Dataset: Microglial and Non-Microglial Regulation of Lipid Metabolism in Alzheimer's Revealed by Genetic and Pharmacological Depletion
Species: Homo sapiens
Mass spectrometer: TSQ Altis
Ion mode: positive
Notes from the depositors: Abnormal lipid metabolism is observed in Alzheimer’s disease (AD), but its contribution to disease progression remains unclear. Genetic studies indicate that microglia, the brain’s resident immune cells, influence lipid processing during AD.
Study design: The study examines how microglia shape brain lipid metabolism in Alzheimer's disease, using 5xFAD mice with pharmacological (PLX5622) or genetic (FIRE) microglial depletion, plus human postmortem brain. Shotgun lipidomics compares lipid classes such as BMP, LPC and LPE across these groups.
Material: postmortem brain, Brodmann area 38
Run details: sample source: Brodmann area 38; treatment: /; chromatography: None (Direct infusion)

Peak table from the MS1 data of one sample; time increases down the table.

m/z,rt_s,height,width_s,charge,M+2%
996.4,27,2.6e5,18,-,-
903.4,27,2.4e5,13,-,-
837.3,27,2.1e5,12,-,-
869.1,27,2.1e5,9,-,-
868.1,27,2.1e5,6,-,-
506.9,27,2.0e5,6,-,-
598.0,27,1.6e5,4,-,-
924.4,28,2.8e5,24,-,-
928.4,28,2.7e5,7,-,-
909.2,28,2.7e5,34,-,-
935.8,28,2.4e5,19,-,-
897.6,28,2.4e5,10,-,-
943.3,28,2.3e5,10,-,-
893.6,28,2.2e5,27,-,-
556.7,28,1.6e5,8,-,-
546.9,29,2.4e5,10,-,-
950.3,29,2.2e5,24,-,-
590.5,29,2.0e5,10,-,-
588.0,29,2.0e5,17,-,-
911.3,29,1.9e5,13,-,-
531.0,29,1.7e5,14,-,-
514.2,29,1.7e5,30,-,-
716.8,30,2.8e5,32,-,-
879.1,30,2.8e5,37,-,-
861.9,30,2.8e5,13,-,-
625.8,30,2.5e5,4,-,-
975.7,30,2.3e5,10,-,-
640.2,30,2.3e5,8,-,-
591.0,30,2.3e5,13,-,-
612.2,30,1.9e5,21,-,-
874.2,31,2.7e5,6,-,-
596.7,31,2.6e5,10,-,-
600.2,31,2.5e5,29,-,-
966.1,31,2.4e5,11,-,-
963.2,31,2.4e5,8,-,-
581.4,31,2.3e5,19,-,-
619.4,31,2.2e5,7,-,-
507.3,31,2.1e5,12,-,-
970.5,32,2.8e5,12,-,-
994.2,32,2.6e5,35,-,-
580.3,32,2.5e5,27,-,-
984.6,32,2.3e5,16,-,-
919.5,32,2.3e5,14,-,-
901.4,32,2.2e5,8,-,-
955.6,32,2.2e5,10,-,-
844.1,32,2.1e5,10,-,-
595.7,33,2.7e5,15,-,-
822.2,33,2.5e5,10,-,-
933.5,33,2.5e5,12,-,-
987.9,33,2.4e5,287,-,-
628.5,33,2.1e5,5,-,-
867.1,33,2.0e5,4,-,-
857.2,33,1.9e5,14,-,-
686.6,34,2.7e5,7,-,-
976.3,34,2.4e5,32,-,-
519.4,34,1.7e5,9,-,-
632.2,35,2.8e5,11,-,-
894.7,35,2.8e5,26,-,-
533.0,35,2.6e5,14,-,-
960.0,35,2.6e5,13,-,-
877.8,35,2.4e5,27,-,-
664.1,35,2.4e5,13,-,-
984.2,35,2.2e5,29,-,-
959.2,35,2.1e5,13,-,-
825.2,36,2.6e5,8,-,-
899.9,36,2.5e5,35,-,-
896.2,36,2.5e5,26,-,-
934.2,36,2.5e5,13,-,-
936.3,36,2.5e5,11,1,-
935.3,36,2.4e5,12,-,-
952.0,36,2.2e5,6,-,-
541.4,36,2.0e5,11,-,-
650.2,37,2.8e5,21,-,-
962.8,37,2.6e5,21,-,-
601.4,37,2.6e5,9,-,-
911.9,37,2.6e5,17,-,-
927.0,37,2.5e5,286,-,-
939.9,37,2.4e5,315,-,-
965.7,37,2.4e5,21,-,-
865.0,37,2.3e5,12,-,-
602.5,37,2.2e5,6,-,-
984.9,38,2.8e5,14,-,-
611.1,38,2.6e5,9,-,-
997.6,38,2.4e5,22,-,-
725.9,38,2.3e5,10,-,-
955.1,38,1.9e5,4,-,-
616.3,39,2.7e5,29,-,-
932.4,39,2.4e5,19,-,-
589.0,39,2.4e5,4,-,-
990.2,39,2.3e5,11,-,-
882.3,40,2.8e5,27,1,-
647.0,40,2.7e5,11,-,-
623.6,40,2.4e5,21,-,-
952.9,40,2.3e5,19,-,-
881.2,40,2.3e5,12,-,-
592.4,40,2.2e5,24,-,-
989.4,40,2.0e5,8,-,-
584.4,40,1.9e5,17,-,-
572.1,41,2.8e5,8,-,-
578.0,41,2.5e5,14,-,-
627.6,41,2.4e5,28,-,-
538.4,41,2.3e5,29,-,-
994.8,41,2.2e5,26,-,-
992.2,41,1.9e5,11,-,-
907.3,41,1.8e5,13,-,-
885.6,42,2.6e5,295,-,-
665.5,42,2.5e5,9,-,-
642.4,42,2.5e5,15,-,-
571.0,42,2.5e5,27,-,-
581.8,42,2.4e5,41,-,-
981.6,42,2.4e5,282,-,-
956.1,42,2.3e5,36,-,-
980.6,42,2.1e5,10,-,-
520.2,42,1.5e5,9,-,-
953.7,43,2.7e5,19,-,-
988.6,43,2.5e5,286,-,-
540.1,43,2.5e5,22,-,-
968.3,43,2.4e5,13,-,-
574.1,43,2.3e5,31,-,-
977.2,43,2.1e5,22,-,-
554.3,43,1.9e5,7,-,-
534.6,43,1.6e5,14,-,-
939.0,44,2.7e5,44,-,-
726.3,44,2.6e5,12,-,-
557.0,44,2.5e5,24,-,-
628.1,44,2.1e5,10,-,-
706.5,45,2.8e5,32,-,-
879.4,45,2.7e5,268,1,-
560.3,45,2.5e5,16,-,-
995.9,45,2.5e5,42,-,-
876.3,45,2.4e5,9,-,-
689.7,45,2.4e5,34,-,-
939.5,45,2.3e5,6,-,-
887.9,45,2.3e5,24,-,-
558.7,45,1.9e5,15,-,-
932.5,46,2.7e5,8,1,-
958.1,46,2.7e5,12,-,-
917.6,46,2.6e5,22,-,-
860.0,46,2.5e5,17,-,-
983.2,46,2.4e5,10,-,-
921.2,46,2.4e5,9,-,-
583.8,46,2.4e5,13,-,-
893.7,46,2.3e5,273,-,-
936.7,47,2.8e5,14,-,-
870.1,47,2.8e5,301,-,-
902.2,47,2.6e5,11,-,-
970.6,47,2.6e5,265,-,-
874.0,47,2.5e5,10,-,-
554.8,47,2.4e5,29,-,-
503.2,47,2.3e5,19,-,-
960.8,48,2.7e5,290,-,-
519.1,48,2.5e5,23,-,-
553.0,48,2.3e5,16,-,-
923.0,48,2.3e5,21,-,-
893.1,49,2.8e5,45,-,-
952.5,49,2.5e5,285,-,-
982.2,49,2.0e5,7,-,-
660.2,50,2.6e5,5,-,-
941.5,50,2.6e5,20,-,-
531.2,50,2.6e5,19,-,-
966.1,50,2.5e5,274,-,-
955.2,50,2.5e5,277,-,-
960.1,50,2.5e5,6,-,-
570.2,50,2.2e5,18,-,-
973.3,51,2.7e5,261,-,-
919.7,51,2.5e5,279,-,-
636.5,51,2.5e5,27,-,-
577.4,51,2.4e5,14,-,-
688.4,52,2.7e5,23,-,-
590.3,52,2.7e5,35,-,-
585.9,52,2.6e5,6,-,-
727.9,52,2.5e5,252,-,-
541.1,52,2.4e5,19,-,-
853.4,52,2.4e5,7,-,-
556.6,52,2.3e5,9,-,-
874.8,53,2.8e5,6,-,-
912.2,53,2.7e5,12,-,-
994.5,53,2.6e5,254,-,-
579.7,53,2.5e5,23,-,-
602.1,53,2.5e5,274,-,-
567.0,53,2.3e5,8,-,-
529.3,53,2.3e5,17,-,-
951.1,53,2.3e5,12,-,-
591.8,53,2.2e5,10,-,-
588.1,53,2.2e5,9,-,-
885.9,53,2.1e5,10,-,-
923.5,54,2.8e5,266,1,-
533.2,54,2.8e5,30,-,-
991.6,54,2.6e5,260,-,-
571.4,54,2.6e5,11,-,-
983.2,54,2.6e5,254,-,-
588.6,54,2.4e5,33,-,-
518.3,54,2.3e5,21,-,-
937.9,54,2.3e5,35,-,-
895.8,55,2.8e5,298,-,-
550.2,55,2.7e5,18,-,-
950.7,55,2.6e5,287,-,-
683.9,55,2.4e5,10,-,-
520.3,55,1.5e5,7,-,-
935.2,56,2.8e5,258,-,-
